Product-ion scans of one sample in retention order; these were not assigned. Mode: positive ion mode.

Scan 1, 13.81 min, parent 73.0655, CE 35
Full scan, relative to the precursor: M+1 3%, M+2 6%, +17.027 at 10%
73.0655=999
66.5168=22
58.1121=21
55.0551=50
53.0031=104

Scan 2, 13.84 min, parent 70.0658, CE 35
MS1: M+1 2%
70.0659=999
68.0503=6

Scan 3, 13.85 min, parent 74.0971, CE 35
74.0971=999
56.0505=10

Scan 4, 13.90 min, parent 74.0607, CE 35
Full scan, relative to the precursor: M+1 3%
74.0608=999
67.9435=6
56.0503=12

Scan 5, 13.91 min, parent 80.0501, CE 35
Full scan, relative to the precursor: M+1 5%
80.0501=999
63.9986=10
53.0395=16

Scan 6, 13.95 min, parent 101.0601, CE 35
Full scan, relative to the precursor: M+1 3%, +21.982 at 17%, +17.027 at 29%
101.0601=61
83.0860=10
74.0971=999
74.0608=67
72.0815=156
58.0659=335
56.0504=15
55.0551=14

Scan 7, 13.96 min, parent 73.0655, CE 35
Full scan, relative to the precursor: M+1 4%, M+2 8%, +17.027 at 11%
73.0655=999
62.1554=29
61.9245=29
55.0551=37
55.0187=36
53.0031=138

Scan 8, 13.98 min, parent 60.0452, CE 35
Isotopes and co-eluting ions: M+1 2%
60.0815=13
60.0453=999
59.0613=98

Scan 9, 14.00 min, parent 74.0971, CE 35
74.0971=999
56.0503=11

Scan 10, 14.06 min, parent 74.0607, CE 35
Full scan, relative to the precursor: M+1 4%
74.0607=999
56.0505=5

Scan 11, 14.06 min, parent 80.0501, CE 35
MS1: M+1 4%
80.0501=999
63.9986=12
53.0395=17

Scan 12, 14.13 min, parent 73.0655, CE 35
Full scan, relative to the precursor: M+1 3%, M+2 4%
73.0654=999
59.0778=27
55.0551=68
55.0188=33
53.0031=137
51.1202=34

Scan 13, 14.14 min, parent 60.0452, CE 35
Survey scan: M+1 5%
60.0816=13
60.0453=999
59.0613=93

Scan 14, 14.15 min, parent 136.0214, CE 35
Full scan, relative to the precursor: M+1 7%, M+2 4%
136.0215=999
120.0842=12
118.0772=10
95.0859=10
93.0703=29
91.0548=10
81.0705=15
74.0792=24
72.0726=24
59.0500=25

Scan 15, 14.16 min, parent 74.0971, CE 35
74.0971=999
56.0504=11

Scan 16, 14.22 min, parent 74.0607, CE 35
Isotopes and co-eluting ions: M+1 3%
74.0608=999
56.0504=5

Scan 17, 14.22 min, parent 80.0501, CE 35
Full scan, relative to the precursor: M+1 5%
80.0501=999
63.9987=11
53.0395=18

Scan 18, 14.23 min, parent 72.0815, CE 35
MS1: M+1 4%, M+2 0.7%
72.0815=999
55.0551=21
55.0187=21
53.0031=6

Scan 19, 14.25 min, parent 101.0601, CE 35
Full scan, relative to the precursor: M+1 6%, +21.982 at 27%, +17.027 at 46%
101.0601=66
74.0971=999
74.0608=61
72.0815=137
59.0613=10
58.0659=320
56.0503=14
55.0551=17

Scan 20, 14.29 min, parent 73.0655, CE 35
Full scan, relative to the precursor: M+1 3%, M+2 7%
73.0655=999
68.0266=24
55.0552=101
55.0189=30
53.0031=49

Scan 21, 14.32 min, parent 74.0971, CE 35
74.0971=999
56.0505=22

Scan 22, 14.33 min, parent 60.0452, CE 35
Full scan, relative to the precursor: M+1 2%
60.0816=13
60.0453=999
59.0612=91

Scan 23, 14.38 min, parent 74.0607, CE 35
74.0608=999
56.0503=5

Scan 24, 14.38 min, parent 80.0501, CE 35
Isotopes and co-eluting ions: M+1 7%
80.0501=999
63.9986=11
53.0394=15

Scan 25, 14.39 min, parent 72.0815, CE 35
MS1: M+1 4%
72.0815=999
55.0551=11
55.0188=5

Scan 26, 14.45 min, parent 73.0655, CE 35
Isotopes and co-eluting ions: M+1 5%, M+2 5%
73.0655=999
55.0552=55
53.0032=79

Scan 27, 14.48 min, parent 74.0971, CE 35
74.0971=660
74.0608=999
73.0849=21
73.0654=32

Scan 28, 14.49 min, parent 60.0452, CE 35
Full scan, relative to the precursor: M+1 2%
60.0815=9
60.0453=999
59.0613=88

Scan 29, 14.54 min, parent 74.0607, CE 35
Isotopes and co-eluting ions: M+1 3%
74.0608=999
56.0504=9

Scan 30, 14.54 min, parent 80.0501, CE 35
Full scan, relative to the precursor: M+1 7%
80.0501=999
63.9985=11
53.0395=18

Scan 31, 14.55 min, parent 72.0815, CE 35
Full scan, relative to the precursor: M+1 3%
72.0815=999
55.0551=6
55.0188=12

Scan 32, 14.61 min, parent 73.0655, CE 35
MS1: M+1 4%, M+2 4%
73.0655=999
66.6598=27
59.5218=28
55.0550=71
54.9047=28
53.0031=115
50.8962=26

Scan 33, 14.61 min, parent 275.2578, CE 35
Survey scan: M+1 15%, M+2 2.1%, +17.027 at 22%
234.1848=33
135.1013=20
129.1025=23
117.0913=47
85.1017=392
84.0814=109
83.0861=10
71.0863=460
69.0706=33
60.0533=10
59.0500=999
57.0708=513
57.0345=27

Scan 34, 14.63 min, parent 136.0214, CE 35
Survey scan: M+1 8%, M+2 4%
136.0216=999
119.1002=7
102.0736=8
95.0859=10
93.0705=27
91.0546=9
81.0705=13
59.0500=25

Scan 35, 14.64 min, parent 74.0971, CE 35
74.0971=999
56.0504=25

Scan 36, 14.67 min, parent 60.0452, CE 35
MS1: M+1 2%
60.0817=9
60.0453=999
59.0613=105

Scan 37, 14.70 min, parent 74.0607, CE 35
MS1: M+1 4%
74.0608=999
56.0503=14

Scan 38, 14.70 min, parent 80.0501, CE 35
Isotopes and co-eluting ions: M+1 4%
80.0502=999
63.9986=10
53.0394=17

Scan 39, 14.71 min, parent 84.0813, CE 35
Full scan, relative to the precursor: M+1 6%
84.0814=999
68.0503=7
67.0550=16
56.0504=150
55.0552=20

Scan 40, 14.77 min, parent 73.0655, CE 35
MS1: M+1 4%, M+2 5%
73.0655=999
55.0551=48
55.0187=28
53.0031=83

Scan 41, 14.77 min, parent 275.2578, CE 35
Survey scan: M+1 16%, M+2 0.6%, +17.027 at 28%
234.1854=24
147.1119=21
135.1013=13
129.1024=34
117.0913=39
101.1079=10
99.1173=13
85.1018=409
84.0813=155
83.0861=13
71.0863=466
69.0707=24
60.0534=24
59.0500=999
57.0708=504
57.0343=30
55.0551=12
53.0031=13

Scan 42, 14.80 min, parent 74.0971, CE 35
74.0971=999
56.0505=22
50.0143=10

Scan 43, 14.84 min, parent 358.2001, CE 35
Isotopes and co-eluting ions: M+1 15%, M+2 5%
213.0986=41
212.0950=999
123.0109=15
90.0918=28

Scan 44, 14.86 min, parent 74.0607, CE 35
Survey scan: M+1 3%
74.0608=999
56.0503=7

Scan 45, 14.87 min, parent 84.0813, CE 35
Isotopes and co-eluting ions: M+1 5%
84.0814=999
67.0549=19
56.0504=143
55.0551=19

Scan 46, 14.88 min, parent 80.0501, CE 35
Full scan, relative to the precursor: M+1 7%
80.0501=999
63.9986=11
53.0395=17

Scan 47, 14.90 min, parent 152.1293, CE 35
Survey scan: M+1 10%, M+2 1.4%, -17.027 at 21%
152.1296=41
136.1065=22
135.1030=309
134.0997=121
97.0652=22
89.0980=127
88.0947=999
87.0914=29
76.0949=19
75.0916=10
59.0500=12

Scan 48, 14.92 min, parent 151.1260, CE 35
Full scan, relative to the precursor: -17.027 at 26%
151.1262=39
135.1030=170
134.0997=278
133.0959=31
89.0980=45
88.0947=999
87.0914=97
86.0880=41
76.0949=12
75.0914=21
74.0882=11

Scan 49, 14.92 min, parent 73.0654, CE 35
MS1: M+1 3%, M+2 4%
73.0655=999
69.3339=40
67.5927=38
55.0551=43
53.0031=53

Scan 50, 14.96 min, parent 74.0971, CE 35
74.0971=999
71.0300=10
56.0503=15

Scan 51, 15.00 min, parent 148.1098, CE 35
131.0898=67
130.0863=355
85.0847=112
84.0814=999

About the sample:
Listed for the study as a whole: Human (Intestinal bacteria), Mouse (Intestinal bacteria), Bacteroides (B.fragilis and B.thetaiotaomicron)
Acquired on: Thermo Q-Exactive HF
Material: microbial cells
Treatment: 13C-labelled inulin tracer
Time: 24 h
Method: HILIC-HRMS
This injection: sample source: Human feces
Dataset: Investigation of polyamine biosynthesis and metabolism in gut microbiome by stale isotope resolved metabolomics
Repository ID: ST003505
